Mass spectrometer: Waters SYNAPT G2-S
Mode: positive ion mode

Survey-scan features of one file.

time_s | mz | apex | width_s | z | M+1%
350 | 982.594 | 7.5e4 | 3 | - | -
350 | 933.012 | 7.4e4 | 5 | - | -
350 | 933.062 | 6.1e4 | 3 | - | -
350 | 1097.238 | 6.0e4 | 4 | - | -
350 | 888.727 | 5.2e4 | 3 | - | -
350 | 1099.829 | 4.9e4 | 4 | - | -
350 | 933.311 | 4.3e4 | 6 | - | -
350 | 1049.074 | 4.2e4 | 6 | - | -
350 | 933.421 | 4.0e4 | 3 | - | -
350 | 1176.329 | 3.9e4 | 3 | - | -
350 | 1172.769 | 3.9e4 | 5 | - | -
350 | 1166.828 | 3.8e4 | 3 | - | -
350 | 1103.473 | 3.7e4 | 4 | - | -
350 | 1104.598 | 3.3e4 | 6 | - | -
350 | 1043.513 | 3.3e4 | 9 | - | -
350 | 1105.667 | 3.2e4 | 4 | - | -
350 | 1107.019 | 3.0e4 | 6 | - | -
350 | 1108.315 | 2.7e4 | 4 | - | -
350 | 1100.070 | 2.5e4 | 5 | - | -
350 | 1047.568 | 2.2e4 | 5 | - | -
350 | 1037.513 | 2.2e4 | 6 | - | -
350 | 1099.401 | 2.0e4 | 5 | - | -
350 | 1045.899 | 1.8e4 | 3 | - | -
351 | 1097.780 | 9.6e4 | 5 | - | -
351 | 1097.841 | 9.4e4 | 5 | - | -
351 | 982.224 | 5.6e4 | 5 | - | -
351 | 1166.518 | 5.3e4 | 8 | - | -
351 | 982.068 | 3.5e4 | 5 | - | -
351 | 1098.078 | 2.9e4 | 5 | - | -
351 | 1165.892 | 2.2e4 | 5 | - | -
351 | 1168.703 | 2.1e4 | 5 | - | -
351 | 1099.778 | 1.8e4 | 5 | - | -
351 | 888.919 | 1.0e4 | 11 | - | -
351 | 1172.203 | 7.5e3 | 9 | - | -
352 | 1101.369 | 1.1e5 | 7 | - | -
352 | 1101.311 | 1.1e5 | 7 | - | -
352 | 1101.487 | 1.1e5 | 8 | - | -
352 | 1101.428 | 1.1e5 | 9 | - | -
352 | 1040.238 | 1.0e5 | 9 | - | -
352 | 1170.204 | 1.0e5 | 7 | - | -
352 | 1170.142 | 1.0e5 | 7 | - | -
352 | 1170.267 | 9.8e4 | 8 | - | -
352 | 1040.182 | 9.5e4 | 7 | - | -
352 | 1101.251 | 7.7e4 | 7 | 1 | 11
352 | 985.542 | 7.6e4 | 7 | - | -
352 | 1097.899 | 7.6e4 | 7 | - | -
352 | 985.647 | 7.3e4 | 7 | - | -
352 | 1101.193 | 6.4e4 | 7 | - | -
352 | 985.490 | 6.2e4 | 7 | - | -
352 | 1036.627 | 6.2e4 | 6 | - | -
352 | 985.436 | 5.2e4 | 6 | - | -
352 | 936.315 | 4.3e4 | 7 | - | -
352 | 936.364 | 4.2e4 | 7 | - | -
352 | 985.383 | 4.2e4 | 7 | - | -
352 | 1037.070 | 3.6e4 | 6 | - | -
352 | 985.331 | 3.6e4 | 7 | - | -
352 | 936.465 | 3.1e4 | 7 | - | -
352 | 1039.126 | 2.1e4 | 7 | - | -
352 | 1036.459 | 2.1e4 | 5 | - | -
352 | 984.541 | 1.9e4 | 6 | - | -
352 | 1038.849 | 1.5e4 | 4 | 3 | 195
352 | 1038.736 | 1.5e4 | 6 | - | -
352 | 1039.017 | 1.4e4 | 7 | - | -
352 | 891.727 | 1.4e4 | 6 | - | -
352 | 1099.841 | 1.1e4 | 8 | - | -
352 | 984.436 | 1.1e4 | 7 | - | -
352 | 892.014 | 1.0e4 | 8 | - | -
353 | 1040.293 | 1.0e5 | 7 | - | -
353 | 1101.547 | 9.8e4 | 8 | - | -
353 | 1170.329 | 8.7e4 | 14 | - | -
353 | 985.594 | 7.6e4 | 7 | - | -
353 | 985.699 | 6.0e4 | 8 | - | -
353 | 1039.292 | 5.2e4 | 7 | 3 | 115
353 | 984.803 | 4.9e4 | 9 | 1 | 94
353 | 1169.077 | 4.9e4 | 11 | 2 | 131
353 | 1101.133 | 4.2e4 | 7 | - | -
353 | 1169.891 | 3.8e4 | 9 | 2 | 222
353 | 1100.307 | 3.8e4 | 10 | - | -
353 | 936.414 | 3.6e4 | 8 | - | -
353 | 1101.074 | 3.6e4 | 10 | 1 | 61
353 | 985.014 | 3.4e4 | 8 | 1 | 75
353 | 1100.250 | 3.1e4 | 8 | - | -
353 | 936.514 | 2.9e4 | 7 | - | -
353 | 935.662 | 2.4e4 | 8 | 2 | 108
353 | 984.592 | 2.3e4 | 8 | - | -
353 | 985.278 | 2.0e4 | 7 | - | -
353 | 891.823 | 1.8e4 | 7 | - | -
353 | 985.171 | 1.7e4 | 8 | 1 | 66
353 | 935.463 | 1.7e4 | 7 | - | -
353 | 935.512 | 1.7e4 | 13 | - | -
353 | 891.921 | 1.4e4 | 7 | - | -
353 | 935.414 | 1.3e4 | 7 | 2 | 92
353 | 984.382 | 1.2e4 | 6 | - | -
353 | 891.109 | 1.1e4 | 7 | 1 | 74
353 | 891.154 | 1.0e4 | 6 | 1 | 64
353 | 1099.542 | 8.7e3 | 8 | - | -
353 | 1038.187 | 8.5e3 | 6 | - | -
353 | 1098.545 | 7.8e3 | 11 | - | -
353 | 890.967 | 7.7e3 | 6 | - | -
353 | 935.962 | 7.6e3 | 7 | - | -
354 | 1039.514 | 8.9e4 | 14 | - | -
354 | 1100.602 | 8.7e4 | 9 | 1 | 101
354 | 1100.543 | 7.7e4 | 15 | - | -
354 | 1100.661 | 7.6e4 | 8 | - | -
354 | 1100.485 | 7.5e4 | 8 | - | -
354 | 1169.327 | 7.4e4 | 8 | - | -
354 | 1169.202 | 7.3e4 | 8 | - | -
354 | 1169.265 | 7.3e4 | 8 | - | -
354 | 1100.719 | 7.1e4 | 9 | - | -
354 | 1039.458 | 7.1e4 | 11 | - | -
354 | 1039.404 | 6.8e4 | 9 | - | -
354 | 1100.426 | 6.5e4 | 10 | - | -
354 | 1169.451 | 6.5e4 | 13 | 2 | 91
354 | 1100.779 | 6.1e4 | 10 | 1 | 104
354 | 1169.515 | 5.8e4 | 8 | 2 | 117
354 | 1039.347 | 5.7e4 | 8 | 3 | 108
354 | 1169.140 | 5.6e4 | 9 | - | -
354 | 984.961 | 5.1e4 | 14 | 1 | 62
354 | 1100.837 | 4.6e4 | 12 | - | -
354 | 984.855 | 4.5e4 | 8 | - | -
354 | 1039.736 | 4.2e4 | 8 | 3 | 139
354 | 984.750 | 4.2e4 | 7 | - | -
354 | 984.908 | 4.2e4 | 8 | - | -
354 | 1039.792 | 3.7e4 | 8 | 3 | 221
354 | 1169.639 | 3.6e4 | 9 | - | -
354 | 1039.237 | 3.6e4 | 7 | 3 | 191
354 | 1169.766 | 3.0e4 | 11 | - | -
354 | 1101.014 | 2.9e4 | 7 | 1 | 99
354 | 1100.955 | 2.9e4 | 8 | - | -
354 | 1169.828 | 2.6e4 | 11 | - | -
354 | 935.612 | 2.3e4 | 13 | - | -
354 | 935.714 | 2.1e4 | 8 | 2 | 136
354 | 935.564 | 2.1e4 | 7 | - | -
354 | 935.762 | 2.0e4 | 7 | 2 | 168
354 | 935.813 | 1.9e4 | 8 | 1 | 66
354 | 891.872 | 1.4e4 | 7 | - | -
354 | 1041.015 | 1.0e4 | 7 | - | -
354 | 1170.952 | 9.8e3 | 6 | - | -
354 | 936.063 | 9.4e3 | 7 | - | -
354 | 892.062 | 9.1e3 | 8 | - | -
355 | 1101.663 | 8.6e4 | 12 | - | -
355 | 1170.454 | 8.0e4 | 13 | - | -
355 | 1170.516 | 6.9e4 | 14 | - | -
355 | 1040.572 | 6.7e4 | 8 | - | -
355 | 1170.580 | 6.6e4 | 14 | - | -
355 | 1101.838 | 5.4e4 | 13 | - | -
355 | 1040.680 | 5.0e4 | 13 | - | -
355 | 985.857 | 4.9e4 | 14 | - | -
355 | 1170.642 | 4.9e4 | 8 | - | -
355 | 1101.898 | 4.7e4 | 13 | - | -
355 | 1170.702 | 4.3e4 | 13 | - | -
355 | 985.909 | 4.2e4 | 11 | - | -
355 | 1170.829 | 3.6e4 | 13 | - | -
355 | 936.565 | 2.6e4 | 8 | - | -
355 | 1040.906 | 2.5e4 | 13 | - | -
355 | 936.614 | 2.2e4 | 8 | - | -
355 | 936.666 | 1.8e4 | 10 | - | -
355 | 986.120 | 1.8e4 | 8 | - | -
355 | 936.715 | 1.5e4 | 8 | - | -
355 | 1040.960 | 1.4e4 | 6 | - | -
355 | 936.766 | 1.3e4 | 7 | - | -
355 | 1171.077 | 9.2e3 | 8 | - | -
357 | 891.966 | 1.3e4 | 8 | - | -
357 | 1098.310 | 1.1e4 | 8 | - | -
357 | 986.226 | 9.9e3 | 6 | - | -
357 | 891.013 | 9.4e3 | 7 | - | -
360 | 1101.724 | 1.2e5 | 14 | - | -
360 | 1100.372 | 9.6e4 | 3 | - | -
360 | 985.752 | 9.4e4 | 14 | - | -
360 | 1169.704 | 4.3e4 | 10 | - | -
360 | 1182.029 | 4.1e4 | 6 | - | -
360 | 1165.952 | 2.7e4 | 6 | - | -
360 | 1107.671 | 2.5e4 | 5 | - | -
360 | 1181.453 | 2.2e4 | 7 | - | -
360 | 1180.254 | 2.1e4 | 7 | - | -
360 | 1103.195 | 1.1e4 | 11 | - | -
361 | 1040.518 | 1.1e5 | 14 | - | -
361 | 1181.771 | 8.7e4 | 6 | - | -
361 | 1169.389 | 8.4e4 | 13 | - | -
361 | 1101.964 | 7.2e4 | 5 | - | -
361 | 1181.957 | 5.6e4 | 6 | - | -
361 | 1112.430 | 5.2e4 | 6 | - | -
361 | 1176.200 | 3.4e4 | 3 | - | -
361 | 1178.338 | 3.1e4 | 7 | - | -
361 | 981.967 | 2.9e4 | 7 | - | -
361 | 935.867 | 2.8e4 | 6 | 1 | 70
361 | 1181.395 | 2.8e4 | 7 | 2 | 194
361 | 1100.166 | 2.4e4 | 14 | - | -
361 | 1109.192 | 2.3e4 | 6 | - | -
361 | 1168.458 | 1.8e4 | 3 | - | -
361 | 1045.856 | 1.8e4 | 7 | - | -
361 | 1178.768 | 1.8e4 | 7 | - | -
361 | 1038.618 | 1.8e4 | 5 | - | -
361 | 1183.083 | 1.7e4 | 7 | - | -
361 | 1168.202 | 1.5e4 | 7 | - | -
362 | 1112.553 | 6.2e4 | 6 | - | -
362 | 995.278 | 5.1e4 | 8 | - | -
362 | 1112.032 | 5.0e4 | 6 | - | -
362 | 1170.890 | 4.5e4 | 13 | - | -
362 | 1112.604 | 4.2e4 | 12 | - | -
